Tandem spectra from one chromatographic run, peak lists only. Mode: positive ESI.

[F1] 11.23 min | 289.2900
high [over 50%]: 272.045 / 89.127 / 201.242
mid [10 to 50%]: 257.157 / 173.225 / 145.148 / 203.196 / 184.190 / 274.307 / 163.214
low [up to 10%]: 247.302 / 236.205 / 228.220 / 217.270 / 204.157

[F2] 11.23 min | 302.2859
high [over 50%]: 201.149 / 132.088
mid [10 to 50%]: 202.137 / 104.078 / 131.097 / 183.140 / 246.254 / 173.129 / 158.128 / 103.065 / 228.229
low [up to 10%]: 285.304 / 176.159 / 150.088 / 155.093 / 220.186 / 141.034 / 115.093 / 219.211 / 159.179

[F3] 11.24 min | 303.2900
high [over 50%]: 132.144 / 201.182
mid [10 to 50%]: 202.167 / 183.197 / 158.174 / 246.279 / 176.189 / 173.196 / 133.133
low [up to 10%]: 150.162 / 228.260 / 203.174 / 184.167 / 159.150 / 220.210 / 155.174 / 247.290 / 115.155

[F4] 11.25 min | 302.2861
high [over 50%]: 132.078 / 201.140
mid [10 to 50%]: 202.130 / 104.071 / 131.098 / 183.136 / 246.247 / 158.167 / 173.111 / 103.101 / 176.175 / 150.081
low [up to 10%]: 228.199 / 285.258 / 155.102 / 220.150 / 90.051 / 141.116 / 219.158 / 258.271 / 115.097 / 116.111

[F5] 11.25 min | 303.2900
high [over 50%]: 132.129 / 201.168
mid [10 to 50%]: 202.141 / 104.143 / 131.146 / 158.157 / 183.171 / 103.139 / 133.112 / 176.148
low [up to 10%]: 246.267 / 173.147 / 150.113 / 228.225 / 203.124 / 184.148 / 159.152 / 105.132 / 90.112 / 170.193 / 155.144

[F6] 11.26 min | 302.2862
high [over 50%]: 132.128 / 201.130
mid [10 to 50%]: 202.167 / 104.100 / 131.110 / 183.166 / 158.182 / 246.286 / 103.105 / 176.181 / 173.161 / 228.248
low [up to 10%]: 150.115 / 285.332 / 155.130 / 90.078 / 159.134 / 220.263 / 170.192 / 219.192 / 141.120

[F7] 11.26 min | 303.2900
high [over 50%]: 132.156 / 201.166
mid [10 to 50%]: 202.168 / 104.136 / 158.190 / 183.214 / 133.141 / 246.294 / 176.190
low [up to 10%]: 173.151 / 150.133 / 228.280 / 203.154 / 184.186 / 159.173 / 220.209 / 155.160 / 90.127

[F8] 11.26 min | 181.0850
high [over 50%]: 153.076 / 163.079 / 139.067
mid [10 to 50%]: 135.081 / 93.112
low [up to 10%]: 107.123 / 121.157 / 164.051 / 149.136 / 79.068 / 111.098 / 154.120

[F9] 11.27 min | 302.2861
high [over 50%]: 201.196 / 132.155
mid [10 to 50%]: 202.197 / 104.142 / 131.160 / 158.203 / 173.182 / 176.190
low [up to 10%]: 150.159 / 220.255 / 219.174 / 90.109 / 129.132 / 141.186 / 159.156 / 115.140

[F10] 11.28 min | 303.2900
high [over 50%]: 132.123 / 201.126
mid [10 to 50%]: 202.118 / 104.112 / 131.153 / 158.146 / 176.119 / 183.164 / 133.070 / 246.240
low [up to 10%]: 173.135 / 150.106 / 203.125 / 228.191 / 184.138 / 159.115 / 105.102 / 220.170 / 155.103 / 90.080 / 170.213

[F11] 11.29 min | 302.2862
high [over 50%]: 132.110 / 201.167
mid [10 to 50%]: 202.120 / 104.099 / 131.130 / 183.150 / 158.145 / 176.116 / 246.247 / 103.096 / 173.147
low [up to 10%]: 150.100 / 220.197 / 115.120 / 159.122 / 141.133 / 170.222 / 285.336 / 90.092

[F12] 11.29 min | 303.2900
high [over 50%]: 132.113 / 201.178
mid [10 to 50%]: 202.144 / 104.132 / 131.166 / 158.178 / 103.131 / 133.100 / 176.140 / 183.148
low [up to 10%]: 246.230 / 150.123 / 173.164 / 203.147 / 159.147 / 228.248 / 184.152 / 105.132 / 220.185 / 247.235 / 90.126 / 116.135

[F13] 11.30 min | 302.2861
high [over 50%]: 132.149 / 201.165
mid [10 to 50%]: 202.202 / 104.103 / 131.140 / 158.186 / 183.161 / 103.120 / 176.198
low [up to 10%]: 173.202 / 150.159 / 228.273 / 170.202 / 155.170

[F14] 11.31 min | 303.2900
high [over 50%]: 132.137
mid [10 to 50%]: 201.156 / 202.162 / 131.169 / 158.170 / 133.115 / 176.180 / 183.182
low [up to 10%]: 246.307 / 150.140 / 173.156 / 203.163 / 228.236 / 159.162 / 184.164 / 105.143 / 220.221 / 247.300

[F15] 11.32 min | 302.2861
high [over 50%]: 132.075 / 201.136
mid [10 to 50%]: 202.121 / 104.091 / 131.090 / 183.129 / 158.111 / 103.091 / 246.274 / 176.150
low [up to 10%]: 173.116 / 150.093 / 228.256 / 258.250 / 220.164 / 155.113 / 159.169 / 219.150

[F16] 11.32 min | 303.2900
high [over 50%]: 132.137
mid [10 to 50%]: 201.176 / 104.128 / 202.157 / 158.173 / 103.132 / 176.175 / 183.181 / 133.105
low [up to 10%]: 150.138 / 246.284 / 173.157 / 203.144 / 228.241 / 159.167 / 170.217 / 184.187 / 105.125

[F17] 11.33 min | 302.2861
high [over 50%]: 132.144 / 201.189
mid [10 to 50%]: 202.172 / 104.143 / 131.139 / 158.205 / 183.201 / 103.129 / 176.174 / 246.310
low [up to 10%]: 173.194 / 150.131 / 228.283 / 220.245 / 155.135 / 214.269 / 90.099

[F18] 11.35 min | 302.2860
high [over 50%]: 132.094 / 201.147
mid [10 to 50%]: 202.125 / 104.112 / 131.097 / 158.147 / 183.165 / 103.078 / 176.160 / 173.134
low [up to 10%]: 284.311 / 150.110 / 228.263 / 214.198 / 240.291 / 220.189 / 155.145 / 141.156 / 258.231 / 90.087 / 159.114 / 116.090

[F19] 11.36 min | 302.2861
high [over 50%]: 201.155 / 132.105
mid [10 to 50%]: 202.146 / 104.082 / 131.117 / 183.156 / 246.268 / 173.140 / 158.176 / 103.085 / 176.150
low [up to 10%]: 284.339 / 228.247 / 150.117 / 214.218 / 220.276 / 240.299 / 155.131 / 141.152 / 258.212 / 115.121 / 159.181

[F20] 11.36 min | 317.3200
high [over 50%]: 298.691
mid [10 to 50%]: 106.191
low [up to 10%]: 272.457 / 102.223

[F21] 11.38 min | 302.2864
high [over 50%]: 201.164 / 132.105
mid [10 to 50%]: 202.164 / 104.083 / 183.146 / 131.112 / 246.275 / 158.128 / 173.118 / 103.103
low [up to 10%]: 228.203 / 150.116 / 176.144 / 214.207 / 284.314 / 220.181 / 258.205 / 240.290 / 90.061 / 155.123 / 141.100 / 170.181

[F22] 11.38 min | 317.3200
high [over 50%]: 298.668
mid [10 to 50%]: 106.166
low [up to 10%]: 272.383 / 102.185

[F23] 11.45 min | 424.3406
high [over 50%]: 245.303 / 263.324
mid [10 to 50%]: 175.183 / 179.162 / 189.202 / 161.133 / 269.248 / 147.133 / 165.193 / 365.381 / 149.184 / 255.222 / 283.291 / 157.062 / 193.141 / 163.200 / 133.149 / 281.264 / 295.291 / 144.161 / 241.175 / 309.335

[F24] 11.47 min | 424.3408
high [over 50%]: 245.285 / 263.313
mid [10 to 50%]: 175.146 / 161.125 / 189.182 / 365.367 / 179.141 / 147.144 / 269.241 / 255.200 / 165.168 / 283.301 / 149.134 / 157.045 / 295.232 / 241.203 / 207.185 / 163.179 / 309.323 / 193.159 / 281.276 / 133.122

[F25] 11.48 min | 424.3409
high [over 50%]: 245.284 / 263.309
mid [10 to 50%]: 365.358 / 175.167 / 161.145 / 189.180 / 147.137 / 283.260 / 179.189 / 165.152 / 269.238 / 193.165 / 281.210 / 295.352 / 255.245 / 157.076 / 149.163 / 133.121 / 144.095 / 207.171 / 309.325 / 241.183

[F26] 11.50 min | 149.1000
high [over 50%]: 121.057
mid [10 to 50%]: 105.081 / 116.972 / 119.142 / 93.131
low [up to 10%]: 131.157 / 106.138 / 122.058 / 135.035

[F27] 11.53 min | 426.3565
high [over 50%]: 367.331
mid [10 to 50%]: 283.253 / 247.310 / 297.277 / 311.285 / 269.242 / 255.229 / 241.228 / 157.068 / 325.334 / 149.164
low [up to 10%]: 227.164 / 181.164 / 163.175 / 167.163 / 177.224 / 195.155 / 209.198 / 135.152 / 191.197 / 153.136 / 144.157

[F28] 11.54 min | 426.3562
high [over 50%]: 367.360 / 265.304
mid [10 to 50%]: 283.290 / 297.311 / 311.309 / 269.223 / 255.228 / 241.189 / 157.057
low [up to 10%]: 227.167 / 325.352 / 163.144 / 149.198 / 181.167 / 177.174 / 167.162 / 195.155 / 209.174 / 135.149 / 191.177 / 153.123 / 139.136

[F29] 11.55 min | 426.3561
high [over 50%]: 367.316 / 265.310
mid [10 to 50%]: 247.289 / 283.282 / 297.297 / 311.350 / 269.249 / 255.218 / 241.182 / 157.031 / 325.297
low [up to 10%]: 227.135 / 195.163 / 181.154 / 177.169 / 149.141 / 191.134 / 167.128 / 135.100 / 153.128 / 213.147 / 408.371

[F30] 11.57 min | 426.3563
high [over 50%]: 367.395
mid [10 to 50%]: 265.332 / 283.288 / 297.320 / 247.301 / 269.244 / 255.235 / 311.336 / 241.221 / 157.057
low [up to 10%]: 325.380 / 149.169 / 177.181 / 163.195 / 227.159 / 195.196 / 181.192 / 209.221 / 135.149 / 167.115 / 191.173 / 144.170

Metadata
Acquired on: LTQ Orbitrap Velos (Thermo Scientific)
Preparation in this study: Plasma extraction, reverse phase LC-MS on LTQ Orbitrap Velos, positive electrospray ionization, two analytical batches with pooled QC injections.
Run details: run type: pooled QC
Study: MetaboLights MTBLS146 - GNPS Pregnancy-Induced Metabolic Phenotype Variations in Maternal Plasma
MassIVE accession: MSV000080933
